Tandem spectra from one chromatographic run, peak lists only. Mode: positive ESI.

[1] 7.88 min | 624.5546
100.1126; 5,
337.2697; 64,
589.5109; 100,
589.5358; 98,
624.5500; 93

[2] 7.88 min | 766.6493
102.1315; 5,
155.0065; 3,
175.0965; 4,
184.0738; 18,
264.2760; 5,
277.2166; 13,
311.2336; 13,
421.2688; 17,
577.5207; 25,
581.5446; 28,
581.5769; 18,
586.5876; 15,
625.5069; 18,
625.5264; 22,
651.5093; 21,
651.5411; 81,
749.4888; 16,
766.6537; 100

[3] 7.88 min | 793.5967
197.0797; 3,
513.3578; 2,
652.5235; 11,
652.5511; 6,
791.0101; 1,
793.5941; 100

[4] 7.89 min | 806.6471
184.0730; 61,
387.2900; 10,
420.3108; 7,
623.4864; 4,
623.5117; 3,
665.5729; 8,
721.4706; 4,
748.6287; 3,
806.6436; 100

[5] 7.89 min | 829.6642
184.0752; 7,
185.0859; 3,
197.0811; 17,
531.4081; 15,
532.3972; 3,
532.4265; 3,
624.5076; 3,
646.4839; 32,
649.5981; 1,
667.6290; 1,
769.4709; 2,
769.5159; 11,
770.4741; 14,
770.5088; 2,
794.5934; 27,
812.6393; 6,
829.6618; 100

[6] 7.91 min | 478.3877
88.0763; 4,
88.1142; 54,
478.3926; 100

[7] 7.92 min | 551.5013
239.2464; 100

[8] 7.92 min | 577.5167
57.0702; 1,
81.0724; 1,
89.0624; 1,
133.0828; 2,
135.1189; 1,
165.0980; 1,
177.1132; 1,
178.1211; 1,
209.1166; 1,
222.1406; 1,
247.2392; 1,
278.2177; 2,
313.2797; 1,
413.2653; 1,
448.2665; 3,
560.3935; 10,
560.4406; 1,
577.5169; 100

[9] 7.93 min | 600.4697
383.3030; 10,
383.3160; 5,
415.2480; 9,
415.2661; 24,
600.4613; 100

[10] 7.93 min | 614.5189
100.1141; 2,
258.2494; 2,
266.2589; 3,
313.2734; 25,
314.2780; 40,
315.2800; 23,
339.2884; 35,
340.2965; 32,
341.2955; 21,
341.3191; 2,
578.5001; 3,
578.5267; 23,
579.5292; 100,
597.3820; 5,
597.5229; 10,
597.5477; 8

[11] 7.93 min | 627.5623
135.0828; 33,
147.1203; 9,
227.1857; 32,
237.1433; 44,
269.2277; 12,
293.2324; 36,
311.2408; 100

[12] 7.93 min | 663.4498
361.2686; 4,
495.2773; 29,
551.3241; 40,
607.3854; 32,
607.4089; 5,
628.5374; 16,
646.5462; 50,
663.4435; 100

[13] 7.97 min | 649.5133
562.3994; 28,
649.5075; 100

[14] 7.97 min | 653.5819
59.0625; 10,
653.5789; 100

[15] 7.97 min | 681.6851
439.1841; 3,
440.2125; 4,
495.2681; 16,
496.2559; 8,
496.2744; 8,
496.3083; 2,
551.3380; 5,
552.3379; 28,
566.5178; 4,
608.3971; 42,
664.4517; 100,
664.5618; 4

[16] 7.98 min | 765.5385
467.3672; 26,
468.3882; 9,
491.3795; 57,
492.3860; 44,
575.4992; 14,
576.4992; 100,
580.5340; 79,
580.5740; 10,
624.5208; 20,
765.5490; 47

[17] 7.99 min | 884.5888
88.1093; 3,
867.5502; 10,
884.5781; 100

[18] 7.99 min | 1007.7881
219.1735; 9,
413.2654; 86,
604.5214; 2,
617.5144; 100,
617.5504; 4,
1007.7850; 58

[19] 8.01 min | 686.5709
95.0869; 3,
183.1256; 6,
213.1626; 4,
266.9952; 9,
311.2385; 27,
341.0192; 10,
341.3089; 100,
342.0137; 5,
343.0183; 18,
355.0709; 3,
429.0878; 15,
430.0927; 12,
431.0884; 74,
651.5295; 63,
651.5610; 14,
669.5322; 22,
669.5562; 22,
686.5806; 76

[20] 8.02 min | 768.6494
310.3233; 4,
341.3052; 16,
579.5460; 17,
627.5360; 100,
653.5278; 5,
653.5643; 13,
768.6536; 5

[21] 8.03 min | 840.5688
89.0610; 1,
184.0709; 2,
277.2116; 3,
655.5842; 3,
840.5653; 100

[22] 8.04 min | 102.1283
60.0480; 17,
60.0840; 21,
74.0999; 1,
102.1296; 100

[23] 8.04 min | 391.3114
113.1311; 2,
121.0321; 3,
149.0236; 100,
167.0344; 12,
261.1535; 3,
279.1606; 7

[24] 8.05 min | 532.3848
133.0890; 3,
143.0232; 7,
165.0846; 4,
233.1885; 2,
277.2104; 7,
315.1819; 4,
329.2141; 14,
403.2418; 12,
515.3275; 3,
515.3571; 35,
515.4131; 20,
532.3795; 100

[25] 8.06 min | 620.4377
133.0805; 3,
165.0937; 3,
233.1917; 2,
277.2257; 5,
321.2496; 1,
491.2598; 4,
491.2739; 5,
602.5767; 4,
602.6014; 4,
603.3824; 10,
603.4127; 16,
620.4383; 100

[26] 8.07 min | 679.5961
59.0631; 12,
59.0682; 5,
679.5927; 100

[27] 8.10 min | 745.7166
100.1120; 11,
184.0757; 10,
262.2531; 12,
264.2701; 7,
349.2409; 3,
603.5352; 9,
604.5064; 5,
604.5317; 54,
628.6027; 100,
646.6016; 9,
646.6189; 33,
660.5009; 7,
685.4760; 22,
743.2096; 2,
743.2500; 5,
745.7152; 57

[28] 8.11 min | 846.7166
83.0858; 2,
100.1135; 5,
265.2490; 1,
265.2594; 1,
545.3788; 4,
547.3885; 4,
547.4066; 3,
603.5421; 1,
661.6115; 31,
743.4482; 2,
759.5668; 4,
810.6678; 2,
811.6937; 3,
829.6470; 1,
829.6766; 3,
829.7061; 8,
846.7146; 100

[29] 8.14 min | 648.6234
247.2422; 1,
252.2591; 2,
252.2743; 2,
264.2705; 26,
282.2854; 3,
384.3900; 1,
618.6030; 9,
630.5766; 1,
630.6144; 21,
648.6240; 100

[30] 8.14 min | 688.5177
187.1453; 6,
295.2284; 13,
313.2521; 8,
341.3041; 32,
387.2908; 21,
653.5395; 36,
653.5720; 12,
671.5446; 8,
671.5761; 66,
688.5143; 100

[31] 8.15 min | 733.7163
177.1109; 8,
184.0699; 43,
184.0803; 24,
185.0754; 12,
313.2675; 32,
313.2811; 11,
314.2763; 90,
341.3033; 56,
342.3048; 77,
392.2806; 27,
393.3047; 42,
420.3208; 25,
421.3285; 100,
548.3521; 28,
592.5845; 29,
603.4269; 15,
715.5722; 72,
733.7255; 41

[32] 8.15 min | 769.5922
489.3695; 2,
628.5261; 17,
654.5303; 8,
710.5257; 4,
769.5854; 100

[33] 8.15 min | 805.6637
59.0623; 8,
143.1509; 5,
143.1597; 8,
184.0754; 11,
413.2692; 42,
414.2762; 59,
415.2688; 11,
415.2845; 7,
508.4041; 4,
532.3971; 10,
622.4799; 14,
622.4953; 16,
745.4864; 6,
745.5211; 21,
746.4556; 6,
746.4836; 20,
805.6674; 100

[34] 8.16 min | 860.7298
88.1127; 14,
184.0716; 2,
675.6266; 4,
677.5595; 3,
850.6786; 25,
860.7327; 100

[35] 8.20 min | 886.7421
59.0661; 2,
88.1138; 2,
601.5227; 1,
804.5574; 1,
810.6923; 6,
828.6862; 3,
886.7493; 100

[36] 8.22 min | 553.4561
553.2448; 3,
553.2832; 1,
553.3080; 19,
553.3356; 14,
553.4554; 100

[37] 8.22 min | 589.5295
59.0609; 100,
59.0666; 50

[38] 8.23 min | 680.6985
439.1920; 6,
439.2153; 4,
495.2641; 28,
551.3308; 37,
607.3882; 33,
663.4489; 100,
680.6964; 13

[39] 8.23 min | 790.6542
107.0870; 1,
184.0728; 8,
491.3629; 8,
491.3894; 3,
493.3863; 21,
517.3906; 22,
575.5012; 10,
575.5211; 5,
601.5101; 3,
601.5276; 2,
605.5519; 12,
605.5812; 1,
649.5075; 7,
730.4304; 1,
773.6367; 3,
790.6489; 100

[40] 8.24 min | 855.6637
795.5929; 9,
855.6596; 100

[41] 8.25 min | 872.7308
59.0618; 12,
100.1143; 28,
197.0794; 11,
429.3737; 8,
495.4049; 14,
687.6173; 100,
812.4920; 10,
812.5934; 6,
864.0891; 12

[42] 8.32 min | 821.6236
184.0755; 3,
431.2386; 1,
524.3975; 3,
623.4949; 1,
638.6528; 6,
761.4783; 1,
762.6288; 14,
821.6199; 100

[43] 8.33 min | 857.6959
264.2574; 1,
674.4966; 9,
762.4745; 1,
762.5045; 11,
774.5245; 7,
774.5448; 2,
792.5608; 8,
792.5858; 4,
794.6738; 1,
794.6950; 4,
797.4339; 5,
797.4887; 2,
797.6128; 6,
798.4974; 2,
798.5083; 4,
812.6971; 8,
839.5545; 3,
857.6879; 100

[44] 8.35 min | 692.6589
59.0595; 6,
414.2673; 2,
577.5224; 23,
627.3047; 6,
692.6542; 100

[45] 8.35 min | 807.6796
59.0621; 6,
184.0734; 90,
185.0779; 15,
624.4958; 6,
651.5607; 3,
703.4747; 4,
720.5502; 4,
747.5928; 5,
807.6794; 100

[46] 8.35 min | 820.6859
59.0636; 7,
177.1288; 1,
184.0736; 20,
429.2773; 9,
430.2456; 14,
523.4067; 12,
635.3752; 4,
761.4518; 9,
762.5865; 6,
762.6089; 6,
762.6392; 9,
785.6727; 15,
803.5264; 3,
803.6644; 6,
820.6759; 100

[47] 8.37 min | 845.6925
59.0622; 1,
184.0733; 11,
351.1556; 3,
407.2035; 3,
455.3171; 3,
660.6077; 5,
758.5605; 54,
786.5928; 3,
787.6204; 7,
827.6946; 1,
828.6419; 5,
828.6832; 6,
845.6914; 100

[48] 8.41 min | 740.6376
155.1048; 2,
439.3373; 2,
467.3737; 57,
551.4904; 6,
551.5099; 25,
599.4715; 2,
599.5093; 12,
723.4423; 21,
740.6323; 100

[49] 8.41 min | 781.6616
184.0758; 23,
321.1946; 6,
321.2116; 9,
385.2584; 4,
507.3961; 7,
508.4061; 25,
576.5190; 14,
598.4897; 30,
661.5087; 13,
721.4714; 10,
721.5033; 7,
721.5397; 39,
721.5825; 9,
722.4621; 8,
722.5092; 11,
743.4541; 6,
746.6246; 7,
781.6574; 100

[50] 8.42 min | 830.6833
184.0753; 11,
197.0722; 3,
531.4055; 30,
533.4197; 29,
601.5177; 26,
603.5614; 4,
647.4876; 7,
668.6681; 3,
689.6351; 8,
770.4777; 3,
770.5729; 5,
771.4615; 4,
771.4965; 8,
772.6267; 3,
813.6182; 2,
813.6562; 11,
828.0278; 3,
830.6745; 100

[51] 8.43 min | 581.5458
313.2883; 25,
339.2832; 3,
563.5471; 42,
581.5405; 100

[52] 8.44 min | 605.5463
121.1005; 1,
223.0492; 2,
243.1781; 2,
264.2719; 5,
265.2530; 2,
265.2748; 3,
271.2068; 4,
279.1138; 6,
279.1320; 1,
297.1233; 1,
297.1404; 1,
335.1776; 9,
361.1038; 1,
545.3358; 2,
587.5807; 1,
587.6050; 3,
605.5495; 100

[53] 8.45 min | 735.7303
88.1133; 23,
125.0028; 1,
184.0731; 3,
252.2719; 1,
264.2700; 6,
282.2862; 2,
612.6015; 1,
630.6125; 17,
636.5263; 1,
636.5471; 1,
648.6290; 9,
648.6624; 2,
653.5508; 1,
661.5547; 1,
735.7323; 100

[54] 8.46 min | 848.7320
74.0979; 1,
100.1132; 4,
184.0714; 2,
471.0636; 1,
661.6110; 1,
663.6108; 3,
663.6345; 1,
690.4388; 1,
723.3377; 5,
749.5311; 1,
760.5706; 1,
761.5870; 7,
788.4822; 4,
788.5591; 1,
788.6226; 2,
789.4551; 2,
792.5293; 1,
848.7252; 100

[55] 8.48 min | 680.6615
381.2820; 3,
381.3173; 4,
383.3185; 8,
407.2945; 4,
439.1964; 6,
439.2152; 4,
495.2628; 18,
551.3218; 24,
565.4905; 3,
565.5123; 2,
582.5449; 2,
603.5399; 3,
607.3707; 24,
607.3980; 15,
663.4487; 100

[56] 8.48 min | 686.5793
385.3361; 15,
686.5763; 100

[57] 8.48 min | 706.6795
59.0630; 8,
184.0769; 8,
706.6796; 100

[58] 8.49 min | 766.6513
102.1302; 3,
184.0760; 7,
211.1364; 3,
341.3073; 5,
467.3776; 12,
467.3946; 4,
493.3907; 47,
551.4932; 6,
577.5212; 22,
579.5408; 7,
581.5182; 3,
625.5148; 33,
651.5248; 56,
707.4969; 13,
723.4871; 11,
749.4865; 19,
749.5283; 15,
766.6528; 100

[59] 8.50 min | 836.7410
184.0731; 27,
651.5322; 100,
653.6169; 4,
749.5112; 4,
777.6030; 7,
833.9695; 7

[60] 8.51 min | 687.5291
344.0306; 100

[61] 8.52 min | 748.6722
100.1105; 30,
184.0675; 5,
184.0780; 14,
364.2614; 70,
385.2690; 100,
385.2875; 50,
607.5137; 95,
613.6052; 26,
630.6250; 44,
631.5944; 9,
631.6196; 62,
631.6465; 48

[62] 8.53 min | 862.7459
59.0662; 1,
88.1131; 10,
184.0769; 1,
185.0828; 1,
197.0826; 1,
419.4422; 1,
578.5179; 1,
579.5281; 2,
677.5463; 1,
761.5630; 3,
802.4898; 1,
802.6032; 1,
804.5517; 1,
862.7417; 100

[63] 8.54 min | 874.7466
100.1125; 4,
184.0746; 1,
417.1675; 4,
425.3918; 1,
545.3581; 1,
689.6483; 36,
733.5810; 2,
733.6138; 2,
787.4458; 1,
787.4925; 2,
787.6016; 9,
814.4989; 6,
814.6237; 2,
839.7216; 2,
857.7128; 1,
866.0176; 2,
866.0305; 4,
874.7409; 100

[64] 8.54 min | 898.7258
88.1126; 13,
235.0946; 3,
655.6083; 2,
775.6059; 5,
793.6191; 9,
793.6595; 3,
811.6031; 37,
813.5605; 4,
840.6462; 4,
840.7126; 5,
890.0660; 9,
898.7256; 100

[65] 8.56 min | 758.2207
147.0656; 2,
184.0731; 1,
207.0311; 2,
221.0834; 3,
266.9965; 1,
281.0505; 17,
295.1041; 1,
326.9656; 2,
341.0179; 9,
355.0702; 5,
369.1227; 1,
400.9830; 1,
415.0308; 4,
429.0883; 8,
503.1051; 12,
758.2206; 100

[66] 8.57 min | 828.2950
88.0786; 3,
88.1132; 12,
184.0731; 16,
265.2632; 2,
627.5141; 8,
687.6158; 24,
769.4468; 9,
769.4753; 23,
809.6661; 9,
809.7424; 9,
811.6176; 15,
819.4850; 6,
828.3040; 100

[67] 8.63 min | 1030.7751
88.1148; 2,
282.2782; 2,
341.3153; 1,
402.2374; 3,
403.2458; 1,
404.2625; 1,
623.5166; 1,
640.6240; 1,
650.5109; 2,
651.5336; 35,
935.5332; 3,
935.5603; 8,
965.5687; 2,
965.6107; 2,
995.6556; 2,
1013.7428; 2,
1022.1863; 2,
1030.7820; 100

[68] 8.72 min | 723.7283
88.1112; 24,
333.2670; 4,
551.3567; 8,
608.5575; 8,
608.5774; 37,
608.6019; 8,
618.6110; 41,
636.6403; 65,
663.4504; 40,
706.4984; 11,
706.5142; 18,
723.7274; 100

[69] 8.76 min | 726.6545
88.1132; 18,
100.1125; 4,
235.0893; 2,
335.1296; 5,
336.1251; 4,
336.2092; 1,
414.2830; 2,
439.3351; 1,
563.5724; 1,
690.6754; 16,
726.6517; 100

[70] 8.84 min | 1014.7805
282.2814; 6,
607.4720; 2,
607.5133; 8,
630.5251; 6,
635.5314; 17,
651.5300; 1,
652.5247; 2,
712.4761; 2,
757.4598; 1,
774.5145; 1,
996.6891; 1,
996.7849; 1,
997.7209; 1,
1006.1826; 2,
1014.7858; 100

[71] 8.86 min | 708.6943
59.0623; 9,
133.0874; 13,
177.1105; 6,
221.1377; 7,
233.1876; 9,
259.2101; 3,
277.2180; 15,
309.1918; 2,
315.1758; 4,
321.2400; 9,
353.2186; 5,
397.2365; 3,
437.3640; 4,
579.3298; 13,
603.5188; 3,
632.6341; 3,
691.4597; 48,
708.6942; 100

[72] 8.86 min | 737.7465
88.1139; 20,
178.9932; 1,
264.2606; 2,
264.2751; 4,
432.2795; 3,
579.5405; 3,
614.6199; 1,
632.6319; 25,
650.6406; 11,
702.5516; 1,
702.5984; 5,
720.5950; 1,
737.7510; 100

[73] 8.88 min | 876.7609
83.0881; 2,
88.1164; 2,
100.1109; 9,
123.0791; 1,
184.0782; 4,
313.2457; 1,
359.0785; 4,
415.1456; 9,
576.4171; 4,
577.4477; 4,
690.6572; 5,
691.6573; 19,
751.4871; 6,
832.5657; 5,
876.7541; 100

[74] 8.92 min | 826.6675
100.1122; 4,
226.1072; 1,
441.3280; 7,
826.6595; 100

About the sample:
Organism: Rattus norvegicus
Strain: low capacity runner (LCR)
Treatment: 10 minutes exercise
Method: positive mode
Material: isolated skeletal muscle mitochondria (gastrocnemius)
Dataset: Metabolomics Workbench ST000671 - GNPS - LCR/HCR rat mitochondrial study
